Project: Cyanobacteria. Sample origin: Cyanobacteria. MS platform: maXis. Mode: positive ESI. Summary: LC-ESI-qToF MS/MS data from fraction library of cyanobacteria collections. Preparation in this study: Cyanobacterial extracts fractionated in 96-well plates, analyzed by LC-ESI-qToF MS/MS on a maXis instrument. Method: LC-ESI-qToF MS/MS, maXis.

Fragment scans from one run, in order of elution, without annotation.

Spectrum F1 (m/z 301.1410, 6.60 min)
123.113;4 171.109;4 173.125;4 183.978;7 211.148;4 217.057;5 220.110;5 220.936;4 221.109;4 227.152;5 239.126;5 240.251;7 246.082;5 248.143;11 249.154;13 250.158;5 263.189;4 278.199;7 285.224;4 292.187;6 298.209;4 299.056;3 299.189;5 299.303;4 301.141;100

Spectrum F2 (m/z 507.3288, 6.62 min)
155.063;8 229.059;8 243.122;12 293.168;7 293.945;7 332.186;7 339.287;9 377.166;10 391.084;7 397.169;7 411.771;11 419.219;8 425.148;5 436.256;8 441.778;8 482.256;7 485.312;7 505.315;7 507.329;100

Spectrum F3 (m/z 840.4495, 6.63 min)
95.093;3 218.149;3 256.188;3 274.213;3 277.152;3 313.279;3 314.151;6 384.184;5 429.275;3 459.766;3 465.215;4 498.315;3 522.290;4 523.285;4 556.817;3 577.736;3 590.314;3 606.386;4 708.370;3 717.063;4 736.967;3 771.480;4 774.305;4 775.962;3 786.191;4 819.627;3 837.546;5 840.449;100

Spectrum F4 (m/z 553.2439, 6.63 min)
144.070;5 199.095;6 233.095;4 259.114;4 293.168;5 331.294;7 425.210;4 435.220;5 451.173;4 453.231;7 465.189;5 466.187;4 480.248;4 480.355;6 482.348;4 485.943;5 491.249;4 507.220;5 508.256;5 517.508;4 524.202;6 525.250;12 526.242;8 532.268;5 538.227;7 551.259;8 551.353;85 553.243;100

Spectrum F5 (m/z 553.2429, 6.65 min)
156.071;4 156.091;5 170.090;3 185.076;3 199.095;6 203.096;4 230.109;4 287.151;3 291.840;3 321.935;3 424.194;4 424.252;4 429.214;3 435.674;3 452.219;3 453.223;6 465.186;6 480.348;9 482.169;3 503.808;3 507.233;4 509.253;4 519.498;3 525.244;9 526.255;4 551.262;5 551.354;100 553.242;52

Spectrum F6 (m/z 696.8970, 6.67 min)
261.027;17 298.212;17 307.108;18 368.244;19 424.260;18 452.184;18 454.273;19 499.133;19 499.284;18 500.980;21 559.884;19 577.803;20 617.361;20 623.929;18 635.376;17 650.414;21 656.336;18 663.310;21 669.345;19 686.890;19 690.944;18 692.900;94 693.395;100 693.471;54 693.902;47 694.408;18 694.478;44 696.887;45

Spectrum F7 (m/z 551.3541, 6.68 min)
140.117;3 171.060;3 199.122;2 245.144;2 294.171;2 352.230;2 399.879;2 409.241;2 419.191;2 419.354;3 425.221;2 449.218;2 450.252;2 452.214;3 465.239;5 466.280;3 466.761;2 480.343;6 481.352;3 507.221;3 510.253;2 522.264;2 525.236;4 526.991;2 535.220;3 545.993;2 548.354;2 551.355;100

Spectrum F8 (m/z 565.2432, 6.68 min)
67.886;10 139.111;10 188.017;10 209.105;11 226.954;14 238.124;10 256.124;10 311.253;10 363.869;10 390.315;12 406.321;10 409.198;9 434.304;17 462.223;9 462.737;11 489.196;10 492.233;14 493.250;17 521.223;22 522.233;20 536.279;11 538.267;9 547.238;19 548.236;12 550.217;31 551.231;24 563.313;14 565.244;100

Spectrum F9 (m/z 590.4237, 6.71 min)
134.096;30 158.813;25 173.010;24 205.195;26 274.144;27 352.236;39 354.256;30 358.731;24 381.216;25 382.045;24 447.247;22 449.255;24 496.318;28 498.342;23 517.775;25 530.401;25 534.304;29 573.398;81 579.800;23 582.223;26 588.313;21 588.431;21 590.423;100

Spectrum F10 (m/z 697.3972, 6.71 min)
158.964;30 171.135;52 226.955;44 256.186;58 344.697;32 419.183;26 430.303;26 436.834;30 453.806;36 469.772;34 512.584;28 560.854;28 581.267;26 627.214;26 636.877;32 637.379;28 638.382;27 642.382;28 647.159;26 680.390;29 689.909;28 692.404;29 693.269;28 693.401;52 693.897;68 694.388;49 694.425;68 697.401;100

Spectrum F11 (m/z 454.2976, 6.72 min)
107.084;6 127.060;6 140.054;6 185.129;5 195.176;5 218.049;7 241.125;9 255.172;11 256.258;8 281.235;8 296.254;7 320.740;5 326.209;9 327.210;8 340.226;9 341.843;5 351.261;5 364.262;10 381.232;5 382.276;91 382.325;11 383.280;38 384.277;13 396.717;6 418.959;6 438.346;6 439.330;5 454.297;100

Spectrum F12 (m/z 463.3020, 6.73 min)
123.976;6 127.035;5 134.107;7 156.073;6 186.084;5 242.877;6 244.151;6 257.192;6 324.089;5 324.838;6 334.199;6 338.173;5 352.232;6 355.140;6 359.207;5 377.189;13 388.020;6 393.181;6 405.220;6 408.828;6 413.275;6 426.969;5 430.229;6 437.163;7 448.282;5 457.830;5 458.844;6 463.301;100

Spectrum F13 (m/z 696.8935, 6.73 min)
171.136;22 241.189;24 284.223;29 353.208;23 375.255;25 382.208;26 434.711;24 509.808;27 545.277;22 560.859;23 565.266;25 581.234;24 607.935;25 617.369;65 637.414;25 642.375;27 642.853;24 656.780;23 680.354;27 683.905;40 692.885;65 692.928;24 693.406;48 693.474;39 693.897;51 694.392;56 694.470;35 696.895;100

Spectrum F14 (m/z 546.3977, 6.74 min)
135.082;39 144.094;33 176.153;38 188.017;39 213.111;40 230.151;41 247.203;60 306.048;49 330.071;35 341.115;37 350.896;37 352.236;36 447.182;39 451.477;34 457.234;37 492.215;37 501.256;51 502.500;43 507.981;34 508.986;49 509.323;47 519.339;51 522.323;34 527.471;38 529.374;100 530.447;38 544.409;54 546.398;91

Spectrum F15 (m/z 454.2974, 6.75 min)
120.989;4 145.104;4 163.146;5 170.121;4 201.161;4 227.075;4 241.131;4 255.179;5 288.917;6 324.910;4 326.214;7 327.242;4 331.189;4 332.201;4 340.237;4 362.253;4 366.166;4 378.238;4 382.181;4 382.277;95 382.368;4 383.280;26 384.273;8 387.405;5 392.368;4 414.485;5 452.278;7 454.299;100

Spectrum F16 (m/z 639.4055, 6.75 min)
131.084;7 141.071;7 171.115;7 219.182;7 257.132;6 298.188;6 301.179;9 307.149;8 311.262;6 323.240;7 350.892;7 353.223;7 361.194;8 362.196;6 368.233;7 379.214;8 443.494;6 504.228;6 515.367;6 564.258;6 575.391;9 576.398;8 593.402;9 594.416;7 595.399;7 637.296;17 637.392;61 639.404;100

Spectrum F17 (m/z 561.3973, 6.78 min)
157.099;13 170.114;8 200.061;8 231.130;9 305.199;9 316.143;6 345.178;9 355.223;7 356.905;8 357.293;8 379.811;7 407.332;7 424.894;8 425.248;8 427.393;7 448.315;7 454.858;8 469.340;11 478.218;9 509.255;8 516.249;8 519.492;8 529.017;8 538.166;9 544.807;8 545.872;8 559.299;7 561.394;100

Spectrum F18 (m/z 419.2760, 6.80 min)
216.913;1 234.084;1 252.869;1 262.128;1 278.119;1 295.230;1 304.233;2 306.884;1 311.156;2 315.232;1 319.180;1 324.167;1 325.154;1 333.162;1 344.258;1 354.739;2 365.324;1 376.170;2 394.172;1 394.258;2 395.703;1 397.272;2 397.978;1 400.297;1 401.205;1 401.273;1 415.182;1 419.275;100

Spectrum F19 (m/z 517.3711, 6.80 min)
186.078;5 205.010;6 226.952;6 230.151;5 243.930;8 254.181;5 268.303;5 291.130;6 302.247;7 304.195;7 349.183;7 350.885;5 401.173;8 407.874;6 416.177;7 430.360;6 440.097;5 442.150;9 501.751;7 515.278;7 515.318;7 515.379;7 517.370;100

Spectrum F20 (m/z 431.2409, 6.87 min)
95.083;4 115.062;4 147.081;4 166.055;4 177.094;4 226.950;4 227.144;5 239.160;4 257.132;4 285.685;4 288.200;4 337.224;6 339.239;4 348.195;9 350.222;9 352.222;6 353.230;4 361.250;4 383.236;4 386.727;4 387.236;4 390.722;4 395.226;8 399.226;6 413.315;4 416.254;4 429.317;14 431.242;100

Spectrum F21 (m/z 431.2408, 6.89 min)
101.059;4 150.837;5 158.996;4 199.117;4 226.949;7 227.144;6 277.187;4 287.179;4 306.149;4 325.197;5 331.102;4 337.229;9 347.214;6 348.196;8 350.706;4 352.229;13 366.238;4 382.274;4 388.918;5 395.224;8 395.729;11 396.225;4 407.252;4 416.209;4 428.797;5 429.267;7 429.311;13 431.240;100

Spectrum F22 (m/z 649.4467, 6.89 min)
119.076;8 204.947;6 209.013;6 261.262;5 292.173;6 311.139;6 329.103;5 354.244;6 354.836;5 363.296;5 368.229;5 397.205;6 405.290;5 513.292;5 520.160;6 528.395;6 536.372;5 539.289;6 548.242;5 560.802;5 574.220;6 585.266;6 596.291;7 628.765;7 645.494;7 646.339;6 647.757;6 649.447;100

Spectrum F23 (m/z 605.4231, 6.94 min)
97.077;7 114.055;5 154.160;5 157.097;5 159.041;6 169.087;5 235.111;5 262.009;6 264.024;6 299.196;8 307.285;5 325.222;5 328.929;5 342.911;5 343.202;7 351.231;5 392.849;5 401.237;6 416.282;5 453.802;6 466.340;6 487.783;5 535.284;5 552.350;5 587.310;6 598.914;5 603.133;6 605.419;100

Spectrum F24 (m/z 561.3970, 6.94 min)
134.093;8 152.032;11 181.095;8 210.016;7 220.930;9 226.948;9 256.886;8 261.107;6 301.176;8 322.192;7 331.211;7 347.151;8 350.206;7 395.196;8 424.243;8 442.217;11 478.840;9 491.359;7 494.280;8 495.373;7 501.251;7 506.689;7 507.487;7 507.832;9 561.395;100

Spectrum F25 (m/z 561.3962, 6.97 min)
109.062;6 111.084;7 125.095;8 165.089;6 188.109;10 196.062;6 216.922;8 220.939;7 231.102;7 258.167;6 270.318;11 283.247;8 286.119;7 319.216;7 320.148;6 333.682;6 338.136;6 353.226;6 358.094;6 381.376;6 397.712;6 457.268;6 507.505;7 514.885;7 515.798;6 558.241;8 559.431;7 561.396;100

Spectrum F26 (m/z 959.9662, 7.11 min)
168.108;9 175.113;8 215.143;8 263.141;8 270.167;8 332.970;9 353.226;8 463.310;8 511.274;10 526.379;9 589.340;10 591.156;8 614.242;7 617.364;8 683.925;8 769.941;9 791.630;8 876.455;10 885.683;8 889.425;8 896.073;8 899.556;8 902.017;8 921.997;10 931.461;8 941.541;8 957.973;10 959.969;100

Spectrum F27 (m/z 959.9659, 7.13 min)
135.001;10 149.021;8 226.946;11 242.927;8 259.175;7 291.222;10 300.147;10 353.177;7 361.216;7 397.296;8 418.861;8 434.180;8 506.241;8 559.353;11 564.712;7 613.246;10 716.801;12 877.539;8 890.476;8 895.620;10 913.005;9 917.059;8 937.947;10 942.433;9 949.479;9 956.435;8 957.979;8 959.964;100

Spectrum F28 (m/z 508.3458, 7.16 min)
311.240;2 436.323;48 437.327;15 438.325;3 439.324;1 508.345;100

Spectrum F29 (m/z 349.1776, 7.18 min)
143.085;5 159.946;4 170.932;5 184.104;3 197.100;4 201.082;3 205.086;4 212.907;4 229.116;4 230.885;3 255.780;4 271.314;3 282.110;4 309.200;8 326.080;4 328.157;3 329.222;4 347.122;5 347.159;4 347.213;3 349.178;100

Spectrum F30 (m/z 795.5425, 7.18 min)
114.129;6 133.100;6 162.090;6 207.141;5 286.098;6 315.687;7 340.193;5 380.276;6 384.207;5 400.297;5 412.179;5 415.276;6 469.276;5 482.286;6 492.317;5 497.338;5 568.293;5 568.953;5 571.262;5 573.381;6 654.242;5 709.403;6 712.417;5 740.331;6 756.064;5 791.613;7 793.535;8 795.543;100
